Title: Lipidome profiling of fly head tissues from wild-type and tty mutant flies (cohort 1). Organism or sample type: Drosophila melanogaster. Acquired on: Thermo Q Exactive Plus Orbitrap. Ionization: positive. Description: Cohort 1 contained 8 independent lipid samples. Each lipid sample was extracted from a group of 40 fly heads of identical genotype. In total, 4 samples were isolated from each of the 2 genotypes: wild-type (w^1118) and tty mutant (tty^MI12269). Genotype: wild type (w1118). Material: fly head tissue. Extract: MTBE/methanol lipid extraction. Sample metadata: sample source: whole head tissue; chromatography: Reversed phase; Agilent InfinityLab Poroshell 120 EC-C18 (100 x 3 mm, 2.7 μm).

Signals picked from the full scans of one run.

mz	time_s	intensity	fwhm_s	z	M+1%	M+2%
812.655	934	1.1e7	5	1	70	21
808.739	934	8.3e6	9	1	55	-
848.770	934	8.3e6	2	1	55	16
834.754	934	5.3e6	2	1	70	-
776.676	934	4.5e6	8	1	65	-
767.684	934	3.1e6	2	1	10	-
802.691	934	1.9e6	5	1	56	21
769.631	934	1.4e6	2	1	38	-
795.628	934	1.4e6	2	1	70	-
493.425	934	1.4e6	10	1	32	6
814.691	934	1.3e6	5	1	64	-
743.616	934	1.3e6	9	1	54	18
449.330	934	1.1e6	2	-	-	-
593.942	934	9.2e5	2	-	-	-
868.723	934	7.3e5	5	1	54	-
818.725	934	5.9e5	2	-	-	-
882.733	934	5.7e5	2	1	62	27
790.691	938	6.2e7	3	1	57	-
752.676	938	2.0e7	6	1	52	14
860.770	938	2.3e6	3	1	66	-
793.701	938	1.7e6	3	1	13	6
795.647	938	6.4e5	4	1	51	43
816.707	939	2.3e7	4	1	56	-
778.691	939	2.1e7	4	1	54	14
874.785	939	3.1e6	4	1	65	21
900.801	939	8.6e5	3	1	65	-
769.712	939	6.8e5	3	-	-	-
886.785	939	6.5e5	4	1	60	-
894.739	939	5.6e5	3	-	-	-
740.676	940	1.0e8	5	-	-	-
743.686	940	2.7e6	5	-	-	-
745.632	940	1.1e6	4	1	53	-
812.760	940	1.1e6	8	1	20	-
766.692	944	1.8e8	3	1	52	16
741.679	944	5.0e7	8	1	27	-
850.785	944	1.6e7	3	1	61	19
836.769	944	1.1e7	3	1	55	16
824.770	944	1.1e7	8	1	58	17
804.707	944	8.2e6	3	1	56	-
810.754	944	6.7e6	8	1	55	-
842.723	944	3.9e6	3	1	62	18
495.441	944	2.1e6	8	1	34	-
521.456	944	1.8e6	3	1	32	6
771.647	944	1.2e6	3	1	55	14
896.754	944	7.3e5	3	1	62	-
821.743	944	6.7e5	2	-	-	-
462.342	945	5.2e6	3	1	29	-
449.330	945	1.0e6	3	-	-	-
782.687	947	6.4e5	7	1	57	-
809.706	947	6.3e5	5	-	-	-
792.707	948	1.9e8	3	1	56	16
876.801	948	1.4e7	2	1	64	21
862.785	948	1.1e7	2	1	60	-
754.693	948	8.3e6	3	1	53	14
830.722	948	2.6e6	3	1	59	-
547.472	948	1.1e6	4	1	35	-
565.911	948	9.1e5	2	-	-	-
593.942	948	8.2e5	4	-	-	-
798.666	948	7.1e5	3	1	32	-
847.758	948	6.6e5	2	-	-	-
868.740	948	5.9e5	2	1	57	-
808.703	949	1.0e6	5	-	-	-
834.718	949	6.8e5	3	1	61	-
818.723	951	1.3e8	7	1	57	17
844.738	951	3.8e7	4	-	-	-
780.708	951	2.8e7	7	1	56	13
902.816	951	8.1e6	5	1	66	19
888.801	951	5.7e6	5	1	61	-
448.327	951	4.6e6	2	-	-	-
865.804	951	2.0e6	4	1	30	-
928.833	951	1.9e6	4	-	-	-
797.662	951	1.4e6	4	-	-	-
823.678	951	1.1e6	4	1	59	17
914.817	953	1.2e6	4	-	-	-
768.708	956	3.3e7	7	1	50	14
806.723	956	2.4e7	3	1	58	16
845.742	956	2.3e7	3	-	-	-
832.738	956	1.0e7	7	1	57	-
870.754	956	5.9e6	7	1	62	19
838.785	956	2.8e6	7	1	54	18
929.836	956	1.2e6	3	-	-	-
915.820	956	8.9e5	3	-	-	-
852.801	957	3.5e6	7	1	66	18
822.752	957	1.2e6	2	-	-	-
800.682	959	6.1e5	6	-	-	-
794.723	961	1.6e8	4	1	54	15
878.817	961	1.9e7	4	1	58	18
864.801	961	1.3e7	4	1	59	19
890.817	961	9.9e6	2	1	64	-
905.836	961	8.7e6	2	1	33	-
549.488	961	1.4e6	9	1	44	8
880.717	961	1.3e6	4	1	65	24
836.734	961	1.3e6	2	-	-	-
799.678	961	1.2e6	4	-	-	-
810.719	961	8.9e5	4	1	81	23
521.457	961	8.8e5	8	1	39	10
826.696	961	5.8e5	2	-	-	-
523.472	961	5.6e5	7	1	34	-
825.693	963	1.2e6	9	-	-	-
820.739	964	2.1e8	7	1	57	18
904.832	964	1.6e7	9	-	-	-
782.724	964	3.0e6	8	1	49	16
859.757	964	1.3e6	6	-	-	-
907.842	964	8.8e5	3	-	-	-
837.736	964	6.0e5	5	-	-	-
846.754	969	1.4e8	8	1	61	-
808.739	969	3.0e7	6	1	56	16
930.848	969	7.6e6	8	1	67	-
916.833	969	5.8e6	8	1	64	-
849.763	969	5.0e6	8	1	12	-
858.754	969	2.4e6	9	-	-	-
851.709	969	1.1e6	4	1	40	15
872.770	974	3.0e7	3	1	70	22
834.754	974	2.6e7	3	1	56	17
860.770	974	1.0e7	4	1	60	18
898.786	974	2.8e6	4	1	66	20
880.832	974	1.3e6	4	1	67	22
956.864	974	1.2e6	8	1	61	-
942.848	974	1.0e6	3	1	80	-
449.330	974	9.3e5	4	-	-	-
379.336	974	7.0e5	5	1	41	-
796.740	974	1.2e7	4	1	53	16
829.798	974	4.9e6	4	1	51	16
866.818	974	9.9e5	4	1	78	18
828.713	974	8.2e5	4	1	33	12
848.770	981	2.2e8	2	1	60	20
822.755	981	1.4e8	2	1	56	17
932.864	981	2.2e7	2	1	69	22
906.848	981	1.8e7	2	1	70	21
918.848	981	1.5e7	2	1	67	-
892.832	981	1.2e7	2	1	64	18
462.342	981	5.0e6	2	1	25	-
448.327	981	4.5e6	2	1	24	-
766.692	981	1.7e6	2	-	-	-
853.724	981	1.7e6	3	1	57	18
549.488	981	1.5e6	3	1	35	10
827.710	981	1.3e6	3	-	-	-
864.765	981	1.1e6	2	1	77	17
793.711	981	1.1e6	2	-	-	-
565.911	981	9.6e5	2	-	-	-
577.519	981	9.6e5	3	1	55	-
593.942	981	9.1e5	2	-	-	-
537.879	981	7.6e5	75	-	-	-
575.503	981	7.4e5	2	1	46	14
890.817	981	7.3e5	2	-	-	-
740.677	981	7.0e5	3	-	-	-
738.660	981	6.4e5	2	-	-	-
838.750	981	5.8e5	3	1	58	20
881.836	982	6.9e5	3	-	-	-
597.936	982	6.0e5	3	1	25	-
515.424	982	5.8e5	3	-	-	-
874.785	984	7.3e7	3	1	62	20
836.771	984	2.1e7	3	1	58	16
958.880	984	3.9e6	2	1	71	26
920.858	984	3.2e6	2	-	-	-
944.864	984	3.1e6	3	1	72	-
792.708	984	2.2e6	2	-	-	-
810.755	984	1.6e6	3	1	57	-
767.695	984	1.2e6	2	-	-	-
819.727	984	9.6e5	2	-	-	-
886.785	984	9.2e5	3	1	84	-
879.741	984	7.6e5	2	-	-	-
806.724	984	5.4e5	2	-	-	-
862.786	988	1.5e7	7	1	61	20
900.801	988	6.5e6	7	1	66	-
449.330	988	9.8e5	2	1	15	-
903.821	988	5.8e5	6	-	-	-
367.336	990	1.5e6	10	-	-	-
850.786	995	1.1e8	6	1	59	18
934.880	995	9.2e6	6	1	68	22
920.864	995	7.6e6	6	1	65	20
825.775	995	2.9e6	5	1	31	6
379.336	995	2.4e6	5	1	26	5
888.801	995	2.1e6	9	1	69	-
855.741	995	1.4e6	7	1	67	23
768.710	995	5.7e5	9	1	50	-
377.320	998	6.1e5	9	1	33	-
577.519	998	9.1e5	11	1	39	10
960.895	1001	6.0e6	9	1	68	24
946.880	1001	4.5e6	9	1	66	28
876.801	1002	9.8e7	11	1	62	21
881.756	1002	1.3e6	11	-	-	-
838.787	1002	9.0e5	8	1	53	-
676.603	1002	7.3e5	10	1	51	-
864.802	1006	1.1e7	7	1	59	18
902.817	1006	6.7e6	7	1	65	-
890.817	1006	4.3e6	10	1	63	-
381.351	1006	1.8e6	8	1	31	7
882.759	1006	7.5e5	13	1	33	-
367.336	1014	1.0e7	11	1	29	4
666.619	1014	2.1e6	11	1	52	-
649.592	1014	1.1e6	11	1	51	12
853.806	1016	9.2e5	11	1	36	-
878.817	1017	1.4e7	10	1	60	20
962.911	1017	6.0e5	8	-	-	-
680.624	1019	6.6e5	7	-	-	-
379.336	1021	1.9e7	11	1	31	4
678.618	1021	7.4e6	9	1	51	-
904.833	1021	4.7e6	11	1	66	21
661.592	1021	1.4e6	9	1	48	-
